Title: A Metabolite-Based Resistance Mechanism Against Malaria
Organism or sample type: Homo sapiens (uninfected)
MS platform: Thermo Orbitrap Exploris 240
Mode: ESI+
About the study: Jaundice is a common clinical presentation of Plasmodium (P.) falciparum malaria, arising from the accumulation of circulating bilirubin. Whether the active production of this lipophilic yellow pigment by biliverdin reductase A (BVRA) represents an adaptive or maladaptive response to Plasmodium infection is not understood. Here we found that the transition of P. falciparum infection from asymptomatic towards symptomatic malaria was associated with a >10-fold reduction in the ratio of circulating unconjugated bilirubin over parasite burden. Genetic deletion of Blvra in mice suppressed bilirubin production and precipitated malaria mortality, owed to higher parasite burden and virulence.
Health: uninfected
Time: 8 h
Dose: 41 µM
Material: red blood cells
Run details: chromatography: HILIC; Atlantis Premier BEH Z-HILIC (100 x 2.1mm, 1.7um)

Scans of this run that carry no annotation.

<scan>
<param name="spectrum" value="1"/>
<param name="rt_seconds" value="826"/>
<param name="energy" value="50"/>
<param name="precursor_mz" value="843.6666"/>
<mzs>432.1754 450.0591</mzs>
<intensities>1.000 0.872</intensities>
</scan>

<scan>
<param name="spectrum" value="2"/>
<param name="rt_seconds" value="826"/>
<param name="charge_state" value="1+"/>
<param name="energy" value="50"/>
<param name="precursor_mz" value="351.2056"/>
<mzs>60.9426 221.0952 226.0347 351.2059</mzs>
<intensities>0.506 0.940 0.680 1.000</intensities>
</scan>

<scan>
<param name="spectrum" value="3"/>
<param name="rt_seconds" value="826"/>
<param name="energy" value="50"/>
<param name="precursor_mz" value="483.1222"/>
<mzs>55.7139 100.1650 161.9341</mzs>
<intensities>0.944 0.995 1.000</intensities>
</scan>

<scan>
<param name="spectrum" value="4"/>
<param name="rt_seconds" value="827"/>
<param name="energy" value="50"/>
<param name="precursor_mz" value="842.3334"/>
<mzs>93.0446 110.0712 120.0808 129.1024</mzs>
<intensities>0.114 1.000 0.235 0.281</intensities>
</scan>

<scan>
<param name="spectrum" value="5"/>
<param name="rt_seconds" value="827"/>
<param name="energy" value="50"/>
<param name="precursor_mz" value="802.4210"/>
<mzs>84.0808 110.0712 252.9502 402.9935 764.7505</mzs>
<intensities>0.627 1.000 0.406 0.465 0.447</intensities>
</scan>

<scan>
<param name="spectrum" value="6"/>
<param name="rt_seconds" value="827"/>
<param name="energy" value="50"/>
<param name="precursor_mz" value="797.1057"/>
<mzs>497.2141 527.7959 654.3605 767.4426 797.1066</mzs>
<intensities>0.374 0.414 1.000 0.702 0.794</intensities>
</scan>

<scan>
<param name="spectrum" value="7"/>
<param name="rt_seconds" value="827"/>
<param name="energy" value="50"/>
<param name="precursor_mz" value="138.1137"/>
<mzs>46.0091 74.0787 95.0809 120.9800 121.0876</mzs>
<intensities>0.135 1.000 0.135 0.150 0.312</intensities>
</scan>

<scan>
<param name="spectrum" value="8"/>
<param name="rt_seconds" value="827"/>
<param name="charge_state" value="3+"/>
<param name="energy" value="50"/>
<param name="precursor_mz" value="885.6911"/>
<mzs>318.7062 1005.2618 2495.1973</mzs>
<intensities>0.917 0.882 1.000</intensities>
</scan>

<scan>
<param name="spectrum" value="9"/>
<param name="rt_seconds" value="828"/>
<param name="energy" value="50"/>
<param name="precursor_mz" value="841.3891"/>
<mzs>506.7737 654.3599 767.4426 768.4398 772.9250 820.4814 838.1631</mzs>
<intensities>0.547 0.686 1.000 0.619 0.975 0.761 0.855</intensities>
</scan>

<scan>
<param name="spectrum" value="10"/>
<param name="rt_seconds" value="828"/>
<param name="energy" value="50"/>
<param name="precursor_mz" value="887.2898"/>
<mzs>96.1226 110.0718 487.3030 568.6310 586.9980</mzs>
<intensities>0.733 0.868 0.791 0.784 1.000</intensities>
</scan>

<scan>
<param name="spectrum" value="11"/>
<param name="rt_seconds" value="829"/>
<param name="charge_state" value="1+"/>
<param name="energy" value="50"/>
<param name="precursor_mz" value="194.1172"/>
<mzs>58.0651 107.0491 115.0309 135.0439 194.1175</mzs>
<intensities>0.285 0.230 0.074 1.000 0.580</intensities>
</scan>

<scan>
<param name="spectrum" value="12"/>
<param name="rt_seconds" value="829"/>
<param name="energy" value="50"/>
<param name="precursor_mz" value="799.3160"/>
<mzs>417.4138 457.6057 460.8612 468.4225 487.3724 532.0486 538.0151 547.9130 548.4122 550.1069 570.2859 578.2402 598.6537 656.8843 677.0416</mzs>
<intensities>0.774 0.782 0.847 0.808 0.897 0.871 0.768 0.789 0.868 1.000 0.905 0.693 0.767 0.935 0.920</intensities>
</scan>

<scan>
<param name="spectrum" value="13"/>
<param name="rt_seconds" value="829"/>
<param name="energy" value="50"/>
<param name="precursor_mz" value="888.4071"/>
<mzs>110.0715 185.2097 416.3866 479.0800</mzs>
<intensities>1.000 0.564 0.547 0.561</intensities>
</scan>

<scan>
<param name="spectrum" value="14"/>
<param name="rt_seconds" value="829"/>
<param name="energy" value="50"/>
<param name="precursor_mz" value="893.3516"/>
<mzs>471.5575 686.4186</mzs>
<intensities>1.000 1.000</intensities>
</scan>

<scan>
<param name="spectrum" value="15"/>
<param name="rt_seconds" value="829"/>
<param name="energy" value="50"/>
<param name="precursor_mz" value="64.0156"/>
<mzs>51.5421</mzs>
<intensities>1.000</intensities>
</scan>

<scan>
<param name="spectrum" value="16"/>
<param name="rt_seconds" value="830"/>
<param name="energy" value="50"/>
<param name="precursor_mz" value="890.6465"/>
<mzs>400.1642 405.2233 467.1926 512.2657 524.2508 553.3115 554.2950 563.3084 609.3467 654.3605 656.8603 767.4486 768.4589 772.4224 786.4391 807.4235 808.4617 847.1759 850.4572</mzs>
<intensities>0.336 0.315 0.298 0.209 0.282 0.316 0.248 0.279 0.265 1.000 0.281 0.755 0.278 0.358 0.302 0.260 0.301 0.301 0.347</intensities>
</scan>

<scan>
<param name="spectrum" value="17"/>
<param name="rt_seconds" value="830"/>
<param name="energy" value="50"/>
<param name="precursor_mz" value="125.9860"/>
<mzs>56.0242 58.9158 108.0447</mzs>
<intensities>0.222 0.219 1.000</intensities>
</scan>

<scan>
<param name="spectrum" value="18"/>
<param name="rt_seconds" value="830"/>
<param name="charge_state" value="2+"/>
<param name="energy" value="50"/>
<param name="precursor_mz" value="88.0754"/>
<mzs>43.0177 63.0948 67.0738 68.9571 70.0650 71.0491 72.1232 88.0755</mzs>
<intensities>0.166 0.075 0.070 0.076 0.515 0.093 0.067 1.000</intensities>
</scan>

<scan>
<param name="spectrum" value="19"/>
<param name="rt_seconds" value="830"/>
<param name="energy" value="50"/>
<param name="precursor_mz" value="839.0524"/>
<mzs>99.1027 110.0712 129.1025 136.0757 164.2055 218.1632 498.2249</mzs>
<intensities>0.717 1.000 0.835 0.704 0.646 0.745 0.652</intensities>
</scan>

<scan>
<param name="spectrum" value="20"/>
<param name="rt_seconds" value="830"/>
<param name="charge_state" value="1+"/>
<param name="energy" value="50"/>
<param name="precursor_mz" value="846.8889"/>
<mzs>110.0711 120.0810 129.1022 141.1016</mzs>
<intensities>1.000 0.374 0.280 0.111</intensities>
</scan>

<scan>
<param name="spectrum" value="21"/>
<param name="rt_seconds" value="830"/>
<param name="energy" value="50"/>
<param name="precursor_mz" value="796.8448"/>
<mzs>621.3667</mzs>
<intensities>1.000</intensities>
</scan>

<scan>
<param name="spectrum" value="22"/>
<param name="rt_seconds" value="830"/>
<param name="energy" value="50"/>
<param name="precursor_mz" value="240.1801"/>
<mzs>64.4989 80.7690 126.7700 136.5676</mzs>
<intensities>0.851 1.000 0.748 0.941</intensities>
</scan>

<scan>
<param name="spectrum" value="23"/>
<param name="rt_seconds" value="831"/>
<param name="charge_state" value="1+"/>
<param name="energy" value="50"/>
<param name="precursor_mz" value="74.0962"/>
<mzs>46.0650 74.0963</mzs>
<intensities>0.102 1.000</intensities>
</scan>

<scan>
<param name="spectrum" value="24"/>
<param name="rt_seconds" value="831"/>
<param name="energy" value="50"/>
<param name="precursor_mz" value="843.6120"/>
<mzs>429.7366 557.1839 674.9910</mzs>
<intensities>1.000 0.905 0.816</intensities>
</scan>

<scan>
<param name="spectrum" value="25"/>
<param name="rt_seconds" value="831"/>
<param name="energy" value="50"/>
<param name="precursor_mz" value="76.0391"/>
<mzs>46.7057 66.2144 71.3918</mzs>
<intensities>1.000 0.887 0.952</intensities>
</scan>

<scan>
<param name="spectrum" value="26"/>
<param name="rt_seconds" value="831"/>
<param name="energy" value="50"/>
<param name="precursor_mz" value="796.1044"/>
<mzs>84.0809 110.0713 127.0705 129.1028 147.0147</mzs>
<intensities>0.886 1.000 0.434 0.555 0.511</intensities>
</scan>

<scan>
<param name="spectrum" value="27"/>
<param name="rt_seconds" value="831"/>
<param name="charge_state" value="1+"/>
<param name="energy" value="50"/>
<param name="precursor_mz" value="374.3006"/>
<mzs>89.2862 94.0981 95.7442 96.2658 99.3601</mzs>
<intensities>0.854 0.882 0.974 1.000 0.942</intensities>
</scan>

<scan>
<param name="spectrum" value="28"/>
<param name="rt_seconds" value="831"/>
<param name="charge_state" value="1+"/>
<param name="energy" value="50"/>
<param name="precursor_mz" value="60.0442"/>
<mzs>40.9390 42.0337 43.0178 60.0443</mzs>
<intensities>0.008 0.018 0.370 1.000</intensities>
</scan>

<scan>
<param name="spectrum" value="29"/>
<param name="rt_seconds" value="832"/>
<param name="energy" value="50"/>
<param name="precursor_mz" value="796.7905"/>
<mzs>654.3669 767.4307 773.4245</mzs>
<intensities>0.935 1.000 0.885</intensities>
</scan>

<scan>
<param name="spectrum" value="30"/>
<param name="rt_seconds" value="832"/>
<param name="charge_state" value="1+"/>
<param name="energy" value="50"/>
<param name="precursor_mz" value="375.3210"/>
<mzs>50.5150 56.5767 78.5851 93.1305 98.0989 121.5103 125.9330 228.4298</mzs>
<intensities>0.654 0.580 0.584 0.587 0.600 0.558 0.549 1.000</intensities>
</scan>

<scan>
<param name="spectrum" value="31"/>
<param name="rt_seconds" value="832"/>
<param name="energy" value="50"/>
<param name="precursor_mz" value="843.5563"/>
<mzs>434.6828 447.9837 449.2010 454.6363 481.6953 601.0059 636.8643 646.9193 654.3475 654.7010 660.4496 692.3511 700.7299 753.0270 793.4351 824.4211 832.3826</mzs>
<intensities>0.762 0.745 0.675 0.941 0.760 0.832 0.791 0.842 0.891 0.743 0.792 0.703 0.838 0.731 0.988 1.000 0.789</intensities>
</scan>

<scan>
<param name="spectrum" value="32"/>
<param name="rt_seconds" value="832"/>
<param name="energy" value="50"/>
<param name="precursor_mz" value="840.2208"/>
<mzs>110.0711 115.0278 147.9942 768.4072</mzs>
<intensities>1.000 0.199 0.189 0.215</intensities>
</scan>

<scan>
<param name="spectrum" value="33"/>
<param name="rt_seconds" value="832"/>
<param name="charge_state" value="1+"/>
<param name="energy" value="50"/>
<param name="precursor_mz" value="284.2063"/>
<mzs>71.6629 106.1988 114.8103 228.4229</mzs>
<intensities>0.633 0.683 0.624 1.000</intensities>
</scan>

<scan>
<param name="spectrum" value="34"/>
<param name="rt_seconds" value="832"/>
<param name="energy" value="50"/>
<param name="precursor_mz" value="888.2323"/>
<mzs>597.8901 786.3849</mzs>
<intensities>0.880 1.000</intensities>
</scan>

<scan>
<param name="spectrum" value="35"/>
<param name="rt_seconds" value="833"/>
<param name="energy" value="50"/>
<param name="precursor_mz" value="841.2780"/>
<mzs>429.9168 467.1898 553.3079 634.3712 636.8455 654.3572 726.3808 767.4417 768.4440 785.4075 786.4498 831.4586</mzs>
<intensities>0.179 0.278 0.383 0.239 0.227 1.000 0.302 0.908 0.246 0.226 0.297 0.333</intensities>
</scan>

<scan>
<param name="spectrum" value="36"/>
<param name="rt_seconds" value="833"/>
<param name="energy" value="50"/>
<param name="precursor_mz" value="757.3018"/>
<mzs>401.8243 413.1137 413.1938 432.5276 448.7933 465.2697 467.1800 470.4891 532.8515 546.2711 572.6192 582.7779 607.6636 608.5115 614.3480 700.9167 731.3387</mzs>
<intensities>0.899 0.849 0.894 0.895 0.858 0.873 0.924 0.877 0.911 0.822 0.820 0.963 0.896 1.000 0.813 0.907 0.831</intensities>
</scan>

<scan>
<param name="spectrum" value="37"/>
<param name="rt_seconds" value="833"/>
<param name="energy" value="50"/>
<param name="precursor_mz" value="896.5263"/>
<mzs>890.7145</mzs>
<intensities>1.000</intensities>
</scan>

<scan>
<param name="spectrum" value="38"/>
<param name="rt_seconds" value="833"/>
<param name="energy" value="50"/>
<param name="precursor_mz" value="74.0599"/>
<mzs>46.0651 74.0601</mzs>
<intensities>1.000 0.082</intensities>
</scan>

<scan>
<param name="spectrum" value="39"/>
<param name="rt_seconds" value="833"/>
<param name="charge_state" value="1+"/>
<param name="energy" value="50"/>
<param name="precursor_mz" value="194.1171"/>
<mzs>58.0651 107.0493 135.0441 194.1172</mzs>
<intensities>0.366 0.250 1.000 0.655</intensities>
</scan>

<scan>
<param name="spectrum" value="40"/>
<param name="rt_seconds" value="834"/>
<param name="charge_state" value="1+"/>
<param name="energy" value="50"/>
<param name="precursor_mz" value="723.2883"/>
<mzs>84.0808 86.0962 93.0445 110.0715 210.9228 315.1320 323.7635 690.5090 690.6856</mzs>
<intensities>0.680 0.833 0.336 1.000 0.318 0.334 0.353 0.316 0.316</intensities>
</scan>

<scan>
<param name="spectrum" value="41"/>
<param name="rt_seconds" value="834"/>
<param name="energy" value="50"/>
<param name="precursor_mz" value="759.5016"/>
<mzs>613.0511</mzs>
<intensities>1.000</intensities>
</scan>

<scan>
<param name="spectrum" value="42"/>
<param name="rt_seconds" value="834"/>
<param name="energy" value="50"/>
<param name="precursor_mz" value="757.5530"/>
<mzs>418.7833 440.4654 453.9921 473.3941 482.2700 488.0266 515.8188 555.6011 602.9614 613.6738 639.6226 654.3652 674.3682 692.3445 692.4977 710.0143</mzs>
<intensities>0.765 0.819 0.862 0.755 0.716 0.740 0.788 0.991 0.917 0.841 0.793 0.880 0.903 0.985 1.000 0.785</intensities>
</scan>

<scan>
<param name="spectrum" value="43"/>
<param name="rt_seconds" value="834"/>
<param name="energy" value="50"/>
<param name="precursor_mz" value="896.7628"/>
<mzs>565.2265</mzs>
<intensities>1.000</intensities>
</scan>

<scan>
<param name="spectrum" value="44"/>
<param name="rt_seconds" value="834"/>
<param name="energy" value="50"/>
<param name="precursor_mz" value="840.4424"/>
<mzs>433.5244</mzs>
<intensities>1.000</intensities>
</scan>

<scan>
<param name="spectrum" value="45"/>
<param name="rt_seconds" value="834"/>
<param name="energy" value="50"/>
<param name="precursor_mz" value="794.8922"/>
<mzs>101.0670 218.1510 287.0200 509.0773 697.8467 763.0669</mzs>
<intensities>0.852 0.785 1.000 0.886 0.834 0.979</intensities>
</scan>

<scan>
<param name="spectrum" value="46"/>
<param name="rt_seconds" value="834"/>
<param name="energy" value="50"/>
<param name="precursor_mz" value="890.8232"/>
<mzs>400.1599 417.2143 466.2776 467.1882 546.2502 553.3087 602.3202 625.3391 628.3065 654.3628 655.3659 737.3994 767.4445 768.4432 820.4910 866.5126</mzs>
<intensities>0.348 0.263 0.293 0.344 0.266 0.496 0.251 0.246 0.193 0.731 0.228 0.237 1.000 0.496 0.296 0.402</intensities>
</scan>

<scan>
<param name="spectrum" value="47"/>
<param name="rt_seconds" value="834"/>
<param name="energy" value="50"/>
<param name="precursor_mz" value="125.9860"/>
<mzs>84.9595 89.9431 108.0445</mzs>
<intensities>0.323 0.255 1.000</intensities>
</scan>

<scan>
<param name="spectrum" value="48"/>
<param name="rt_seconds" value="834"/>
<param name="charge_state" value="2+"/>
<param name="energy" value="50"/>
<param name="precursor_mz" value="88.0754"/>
<mzs>43.0179 70.0651 81.3996 86.4896 88.0756 94.9600</mzs>
<intensities>0.143 0.552 0.085 0.070 1.000 0.077</intensities>
</scan>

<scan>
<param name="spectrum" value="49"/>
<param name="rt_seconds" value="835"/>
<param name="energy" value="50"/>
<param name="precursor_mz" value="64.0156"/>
<mzs>40.3051 45.8924</mzs>
<intensities>0.998 1.000</intensities>
</scan>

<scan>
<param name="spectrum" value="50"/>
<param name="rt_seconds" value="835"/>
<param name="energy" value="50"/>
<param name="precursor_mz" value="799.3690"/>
<mzs>799.3707 820.1772 1059.6086</mzs>
<intensities>0.942 0.831 1.000</intensities>
</scan>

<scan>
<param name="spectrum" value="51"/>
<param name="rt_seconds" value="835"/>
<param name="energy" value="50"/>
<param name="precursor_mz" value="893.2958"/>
<mzs>462.0472 889.1292</mzs>
<intensities>1.000 0.995</intensities>
</scan>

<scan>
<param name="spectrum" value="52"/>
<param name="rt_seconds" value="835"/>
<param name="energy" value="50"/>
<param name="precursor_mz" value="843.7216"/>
<mzs>844.2929 1185.1940 3644.6240</mzs>
<intensities>1.000 0.935 0.979</intensities>
</scan>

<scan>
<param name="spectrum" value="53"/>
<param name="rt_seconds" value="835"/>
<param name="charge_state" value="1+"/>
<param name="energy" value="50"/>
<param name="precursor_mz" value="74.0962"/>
<mzs>46.0651 74.0964</mzs>
<intensities>0.110 1.000</intensities>
</scan>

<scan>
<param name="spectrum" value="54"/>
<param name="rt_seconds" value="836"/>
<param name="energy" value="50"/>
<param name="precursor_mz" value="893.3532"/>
<mzs>495.7130</mzs>
<intensities>1.000</intensities>
</scan>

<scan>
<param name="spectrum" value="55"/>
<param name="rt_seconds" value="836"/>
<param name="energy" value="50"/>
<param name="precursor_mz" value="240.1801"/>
<mzs>102.9250 121.8542 136.4408 176.3170 194.8212</mzs>
<intensities>0.909 1.000 0.807 0.832 0.852</intensities>
</scan>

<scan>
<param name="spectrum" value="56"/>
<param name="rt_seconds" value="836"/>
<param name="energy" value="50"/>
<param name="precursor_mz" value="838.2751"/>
<mzs>426.3202 442.4981 487.3516 597.1836</mzs>
<intensities>0.896 1.000 0.931 0.899</intensities>
</scan>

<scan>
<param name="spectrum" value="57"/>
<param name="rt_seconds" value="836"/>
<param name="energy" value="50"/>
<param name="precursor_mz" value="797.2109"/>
<mzs>654.3589 712.0916 767.4467 768.4307 772.9228 797.2217</mzs>
<intensities>0.771 0.305 1.000 0.367 0.378 0.430</intensities>
</scan>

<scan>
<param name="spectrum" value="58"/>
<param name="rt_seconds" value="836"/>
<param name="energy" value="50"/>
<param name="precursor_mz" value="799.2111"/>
<mzs>434.9333 455.3798 477.5119 487.3436 488.9364 507.4689 525.4894 530.2457 576.0209 628.5664 703.9276 751.6636 758.2039</mzs>
<intensities>0.842 0.887 0.979 0.993 0.861 0.821 0.941 0.801 0.886 0.801 0.788 1.000 0.915</intensities>
</scan>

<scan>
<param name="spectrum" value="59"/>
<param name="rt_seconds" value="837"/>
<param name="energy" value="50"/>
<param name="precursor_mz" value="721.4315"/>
<mzs>721.1474 721.2919 850.7870 4201.1890</mzs>
<intensities>1.000 0.834 0.702 0.804</intensities>
</scan>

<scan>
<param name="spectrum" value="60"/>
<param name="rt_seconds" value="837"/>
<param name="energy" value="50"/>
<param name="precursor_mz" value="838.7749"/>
<mzs>110.0716 117.9304 193.1670 317.2160 615.2968 675.9339</mzs>
<intensities>1.000 0.639 0.688 0.729 0.725 0.744</intensities>
</scan>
